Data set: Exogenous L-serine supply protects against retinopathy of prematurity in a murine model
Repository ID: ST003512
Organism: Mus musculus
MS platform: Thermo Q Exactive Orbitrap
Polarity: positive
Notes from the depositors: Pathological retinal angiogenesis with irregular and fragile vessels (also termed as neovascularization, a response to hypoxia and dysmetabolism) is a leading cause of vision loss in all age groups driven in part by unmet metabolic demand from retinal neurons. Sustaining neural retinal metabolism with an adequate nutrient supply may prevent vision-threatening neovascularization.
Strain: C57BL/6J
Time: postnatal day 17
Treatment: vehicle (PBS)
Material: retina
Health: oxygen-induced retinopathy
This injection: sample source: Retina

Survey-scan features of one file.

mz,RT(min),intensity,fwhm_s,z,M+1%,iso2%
131.0812,1.76,2.1e5,5,-,-,-
89.0349,1.76,1.9e5,4,-,-,-
99.0668,1.76,1.8e5,5,-,-,-
115.0866,1.76,1.8e5,5,-,-,-
154.0970,1.76,1.8e5,5,-,-,-
103.0867,1.76,1.8e5,5,-,-,-
151.0974,1.76,1.7e5,5,-,-,-
95.0607,1.76,1.7e5,5,-,-,-
142.0607,1.76,1.7e5,4,-,-,-
129.0656,1.76,1.6e5,5,-,-,-
130.0609,1.76,1.5e5,5,-,-,-
125.0820,1.76,1.5e5,5,-,-,-
111.0554,1.76,1.5e5,5,-,-,-
138.0658,1.76,1.5e5,5,-,-,-
142.0972,1.76,1.4e5,5,-,-,-
170.0919,1.76,1.4e5,5,-,-,-
115.0502,1.76,1.4e5,5,-,-,-
153.0765,1.76,1.3e5,4,-,-,-
167.0921,1.76,1.3e5,5,-,-,-
81.0452,1.76,1.3e5,50,-,-,-
152.0813,1.76,1.3e5,5,-,-,-
139.0975,1.76,1.2e5,5,-,-,-
132.0765,1.76,1.1e5,7,-,-,-
100.0396,1.76,1.0e5,5,-,-,-
96.0560,1.76,1.0e5,5,-,-,-
123.0664,1.76,9.9e4,5,-,-,-
127.0612,1.76,9.4e4,5,-,-,-
197.1025,1.76,8.9e4,7,-,-,-
136.0866,1.76,8.7e4,5,-,-,-
179.0920,1.76,8.7e4,5,-,-,-
126.1024,1.76,8.6e4,7,-,-,-
139.0611,1.76,8.6e4,5,-,-,-
145.0967,1.76,8.6e4,7,-,-,-
124.0504,1.76,8.0e4,5,-,-,-
141.0655,1.76,7.9e4,5,-,-,-
195.0868,1.76,7.9e4,5,-,-,-
72.0449,1.76,7.8e4,5,-,-,-
143.0811,1.76,7.7e4,7,-,-,-
169.0715,1.76,7.7e4,5,-,-,-
127.0500,1.76,7.6e4,5,-,-,-
84.0448,1.76,7.2e4,7,-,-,-
168.0761,1.76,7.1e4,5,-,-,-
165.0766,1.76,7.1e4,5,-,-,-
108.0558,1.76,7.0e4,5,-,-,-
111.0666,1.76,6.9e4,5,-,-,-
99.0920,1.76,6.8e4,5,-,-,-
181.1076,1.76,6.8e4,8,-,-,-
193.1076,1.76,6.6e4,5,-,-,-
172.0710,1.76,6.3e4,5,-,-,-
71.0609,1.76,6.2e4,5,-,-,-
128.0453,1.76,6.0e4,5,-,-,-
149.0817,1.76,5.9e4,5,-,-,-
129.0769,1.76,5.9e4,8,-,-,-
163.0973,1.76,5.8e4,5,-,-,-
111.0918,1.76,5.5e4,5,-,-,-
184.1073,1.76,5.1e4,5,-,-,-
97.0400,1.76,4.9e4,5,-,-,-
74.0718,1.76,4.8e4,5,-,-,-
164.0813,1.76,4.4e4,7,-,-,-
139.0499,1.76,4.3e4,5,-,-,-
168.1125,1.76,4.2e4,5,-,-,-
138.1022,1.76,4.2e4,5,-,-,-
129.1020,1.76,3.9e4,5,-,-,-
134.0710,1.76,3.7e4,5,-,-,-
150.0657,1.76,3.6e4,5,-,-,-
164.0926,1.76,3.2e4,13,-,-,-
225.0973,1.76,3.1e4,5,-,-,-
69.0453,1.76,3.0e4,5,-,-,-
191.0920,1.76,3.0e4,7,-,-,-
82.0656,1.76,2.9e4,5,-,-,-
252.1081,1.76,2.8e4,5,-,-,-
150.1022,1.76,2.8e4,5,-,-,-
139.0861,1.76,2.7e4,5,-,-,-
132.0653,1.76,2.7e4,5,-,-,-
150.0769,1.76,2.5e4,8,-,-,-
103.9554,1.80,1.4e5,12,-,-,-
144.9505,1.85,3.8e4,18,-,-,-
145.9851,1.89,1.7e5,155,-,-,-
155.0921,1.93,2.6e5,5,-,-,-
136.0865,1.93,2.5e5,5,-,-,-
125.0708,1.93,2.5e5,160,-,-,-
156.0761,1.93,2.4e5,5,-,-,-
102.0663,1.93,2.3e5,5,-,-,-
127.0863,1.93,2.3e5,5,-,-,-
141.0766,1.93,2.2e5,5,-,-,-
152.0813,1.93,2.0e5,5,-,-,-
131.0811,1.93,2.0e5,7,-,-,-
125.0819,1.93,1.9e5,5,-,-,-
138.0658,1.93,1.9e5,5,-,-,-
139.0973,1.93,1.8e5,7,-,-,-
115.0865,1.93,1.8e5,5,-,-,-
116.0817,1.93,1.8e5,5,-,-,-
144.0763,1.93,1.7e5,8,-,-,-
170.0917,1.93,1.6e5,5,-,-,-
167.0920,1.93,1.6e5,5,-,-,-
142.0970,1.93,1.5e5,5,-,-,-
123.0663,1.93,1.4e5,5,-,-,-
153.0765,1.93,1.4e5,5,-,-,-
179.0919,1.93,1.4e5,5,-,-,-
149.0816,1.93,1.2e5,5,-,-,-
